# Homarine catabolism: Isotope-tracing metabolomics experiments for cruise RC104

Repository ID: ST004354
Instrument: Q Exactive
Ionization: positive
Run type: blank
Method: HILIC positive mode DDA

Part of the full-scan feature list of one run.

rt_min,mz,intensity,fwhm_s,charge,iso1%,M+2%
8.45,303.959,1.4e4,46,-,-,-
8.45,259.008,9.3e3,41,-,-,-
8.45,182.034,6.9e3,32,-,-,-
8.48,199.105,3.0e4,20,-,-,-
8.48,236.953,1.1e4,39,-,-,-
8.48,184.029,1.0e4,28,-,-,-
8.48,185.092,9.6e3,72,-,-,-
8.48,96.958,9.1e3,107,-,-,-
8.48,352.259,8.5e3,94,-,-,-
8.48,164.981,7.6e3,104,-,-,-
8.48,232.984,7.0e3,15,-,-,-
8.48,98.995,6.8e3,49,-,-,-
8.48,140.017,5.6e3,27,-,-,-
8.50,124.004,2.5e4,72,-,-,-
8.50,307.956,1.0e4,20,-,-,-
8.50,289.958,9.3e3,43,-,-,-
8.50,150.027,7.7e3,142,-,-,-
8.50,168.050,6.5e3,17,-,-,-
8.52,239.985,1.9e4,46,-,-,-
8.52,244.934,1.2e4,85,-,-,-
8.52,222.952,1.1e4,45,-,-,-
8.52,222.024,1.1e4,53,-,-,-
8.52,215.087,1.0e4,97,-,-,-
8.52,396.394,8.8e3,78,-,-,-
8.52,239.964,8.3e3,75,-,-,-
8.52,418.952,7.5e3,21,-,-,-
8.52,124.076,6.3e3,11,-,-,-
8.52,103.956,6.3e3,14,-,-,-
8.52,233.980,6.1e3,10,-,-,-
8.52,302.925,5.8e3,11,-,-,-
8.52,251.223,5.7e3,39,-,-,-
8.52,184.181,5.7e3,25,-,-,-
8.52,238.951,5.6e3,29,-,-,-
8.52,142.086,5.5e3,10,-,-,-
8.55,221.023,3.4e4,50,-,-,-
8.55,267.976,1.9e4,38,-,-,-
8.55,211.108,1.9e4,118,-,-,-
8.55,201.039,1.8e4,15,-,-,-
8.55,179.997,1.6e4,42,-,-,-
8.55,311.966,1.1e4,35,-,-,-
8.55,143.066,9.1e3,94,-,-,-
8.55,270.011,8.0e3,31,-,-,-
8.55,304.248,7.8e3,28,-,-,-
8.55,269.974,7.0e3,46,-,-,-
8.55,305.956,6.1e3,42,-,-,-
8.55,210.058,6.0e3,23,-,-,-
8.55,221.136,5.9e3,7,-,-,-
8.55,178.963,5.8e3,10,-,-,-
8.57,163.033,3.4e4,96,-,-,-
8.57,155.982,2.8e4,41,-,-,-
8.57,245.968,1.1e4,34,-,-,-
8.57,266.083,7.9e3,41,-,-,-
8.57,180.073,7.4e3,17,-,-,-
8.57,101.985,7.4e3,60,-,-,-
8.57,304.960,5.6e3,21,-,-,-
8.59,231.983,1.6e4,42,-,-,-
8.59,221.987,1.0e4,57,-,-,-
8.59,398.967,7.0e3,11,-,-,-
8.59,208.093,6.6e3,97,-,-,-
8.59,113.071,5.5e3,32,-,-,-
8.61,223.986,1.8e4,66,-,-,-
8.61,196.083,6.9e3,14,-,-,-
8.64,414.980,1.2e4,21,-,-,-
8.64,223.021,9.4e3,64,-,-,-
8.64,186.036,7.2e3,20,-,-,-
8.64,258.156,6.7e3,33,-,-,-
8.64,157.097,5.5e3,31,-,-,-
8.66,162.112,3.1e4,12,-,-,-
8.66,320.109,7.8e3,69,-,-,-
8.66,438.997,6.0e3,15,-,-,-
8.66,166.073,6.0e3,25,-,-,-
8.66,142.003,5.5e3,10,-,-,-
8.68,201.087,1.3e4,69,-,-,-
8.68,282.939,7.2e3,6,-,-,-
8.68,77.039,6.6e3,39,-,-,-
8.68,284.936,6.4e3,6,-,-,-
8.68,108.068,6.3e3,71,-,-,-
8.68,101.035,6.2e3,35,-,-,-
8.68,88.022,5.6e3,24,-,-,-
8.71,226.946,1.9e4,54,-,-,-
8.71,373.881,8.3e3,8,-,-,-
8.71,220.169,6.7e3,20,-,-,-
8.71,261.143,6.7e3,42,-,-,-
8.71,181.163,6.0e3,23,-,-,-
8.73,375.879,9.1e3,20,-,-,-
8.73,87.056,5.7e3,18,-,-,-
8.75,181.048,6.6e3,38,-,-,-
8.78,425.013,2.4e4,45,-,-,-
8.78,149.971,9.5e3,30,-,-,-
8.78,163.075,7.3e3,31,-,-,-
8.78,96.045,7.1e3,28,-,-,-
8.78,123.394,5.7e3,18,-,-,-
8.80,243.958,2.9e4,54,-,-,-
8.80,248.990,1.5e4,44,-,-,-
8.80,441.741,8.5e3,13,-,-,-
8.80,244.878,6.9e3,22,-,-,-
8.80,176.143,6.1e3,24,-,-,-
8.80,278.211,5.9e3,7,-,-,-
8.83,88.096,2.6e4,232,-,-,-
8.83,339.832,1.3e4,14,-,-,-
8.83,168.069,8.7e3,154,-,-,-
8.83,315.300,7.0e3,49,-,-,-
8.83,332.185,5.8e3,11,-,-,-
8.83,259.169,5.7e3,13,-,-,-
8.85,241.960,2.7e4,51,-,-,-
8.85,281.908,2.5e4,25,-,-,-
8.85,288.862,2.4e4,52,-,-,-
8.85,395.759,2.0e4,14,-,-,-
8.85,443.738,1.5e4,6,-,-,-
8.85,228.984,1.4e4,51,-,-,-
8.85,467.726,1.1e4,34,-,-,-
8.85,202.931,1.1e4,58,-,-,-
8.85,445.736,8.5e3,17,-,-,-
8.85,273.126,5.9e3,12,-,-,-
8.85,170.154,5.7e3,11,-,-,-
8.87,229.978,3.4e4,54,-,-,-
8.87,265.138,1.9e4,24,-,-,-
8.87,309.872,1.1e4,18,-,-,-
8.87,310.890,8.6e3,10,-,-,-
8.87,423.790,8.3e3,17,-,-,-
8.87,427.786,8.2e3,21,-,-,-
8.87,102.536,7.1e3,25,-,-,-
8.87,190.050,6.9e3,34,-,-,-
8.87,298.806,6.4e3,13,-,-,-
8.87,138.066,6.0e3,13,-,-,-
8.90,228.981,2.9e4,47,-,-,-
8.90,226.983,2.8e4,51,-,-,-
8.90,124.897,2.3e4,59,-,-,-
8.90,236.149,2.3e4,20,-,-,-
8.90,148.097,2.2e4,37,-,-,-
8.90,116.985,1.5e4,15,-,-,-
8.90,242.880,1.2e4,34,-,-,-
8.90,299.884,1.1e4,20,-,-,-
8.90,346.786,8.6e3,31,-,-,-
8.90,74.531,7.8e3,10,-,-,-
8.90,297.886,7.3e3,13,-,-,-
8.90,469.723,7.3e3,11,-,-,-
8.90,300.804,5.7e3,18,-,-,-
8.92,397.757,2.2e4,17,-,-,-
8.92,399.754,1.9e4,20,-,-,-
8.92,242.222,1.3e4,35,-,-,-
8.92,341.830,1.1e4,15,-,-,-
8.92,260.890,7.7e3,31,-,-,-
8.92,401.752,7.0e3,10,-,-,-
8.92,77.039,6.4e3,11,-,-,-
8.92,109.101,6.2e3,38,-,-,-
8.94,95.050,1.9e4,48,-,-,-
8.94,114.987,1.2e4,20,-,-,-
8.94,222.112,9.4e3,117,-,-,-
8.94,187.955,7.9e3,48,-,-,-
8.96,246.992,1.2e4,50,-,-,-
8.96,185.957,8.4e3,44,-,-,-
8.96,304.839,7.8e3,22,-,-,-
8.96,237.196,6.3e3,18,-,-,-
8.96,90.055,6.2e3,51,-,-,-
8.99,425.788,1.0e4,37,-,-,-
8.99,195.123,7.9e3,11,-,-,-
8.99,349.743,6.4e3,21,-,-,-
9.01,244.191,7.5e3,14,-,-,-
9.01,198.112,6.6e3,10,-,-,-
9.01,62.982,6.4e3,17,-,-,-
9.01,180.102,6.3e3,21,-,-,-
9.01,168.149,5.9e3,24,-,-,-
9.04,112.100,1.0e4,83,-,-,-
9.04,427.011,9.3e3,44,-,-,-
9.04,170.129,7.4e3,21,-,-,-
9.06,160.097,1.9e4,16,-,-,-
9.06,205.104,1.0e4,14,-,-,-
9.06,93.034,6.8e3,41,-,-,-
9.06,90.526,5.9e3,8,-,-,-
9.08,98.995,8.5e3,33,-,-,-
9.08,232.011,6.3e3,27,-,-,-
9.11,423.015,2.5e4,47,-,-,-
9.11,285.971,2.3e4,54,1,28,-
9.11,102.536,7.8e3,18,-,-,-
9.11,210.058,6.7e3,17,-,-,-
9.11,119.090,6.3e3,23,-,-,-
9.11,170.117,5.9e3,37,-,-,-
9.13,299.903,6.6e3,17,-,-,-
9.15,126.895,2.1e4,58,-,-,-
9.15,215.089,1.6e4,145,-,-,-
9.15,286.864,1.3e4,50,-,-,-
9.15,311.937,9.1e3,47,-,-,-
9.15,345.888,9.0e3,49,-,-,-
9.15,206.102,7.6e3,42,-,-,-
9.15,129.139,7.5e3,46,-,-,-
9.15,154.134,6.7e3,30,-,-,-
9.15,287.828,5.8e3,24,-,-,-
9.15,164.981,5.8e3,16,-,-,-
9.15,209.070,5.6e3,14,-,-,-
9.18,95.050,2.4e4,17,-,-,-
9.18,202.966,2.3e4,54,-,-,-
9.18,183.922,1.5e4,31,-,-,-
9.18,288.934,1.4e4,38,-,-,-
9.18,101.985,7.8e3,49,-,-,-
9.18,332.185,7.0e3,11,-,-,-
9.18,168.050,6.3e3,49,-,-,-
9.20,184.044,2.4e4,50,-,-,-
9.20,162.984,1.1e4,169,-,-,-
9.20,74.531,7.2e3,20,-,-,-
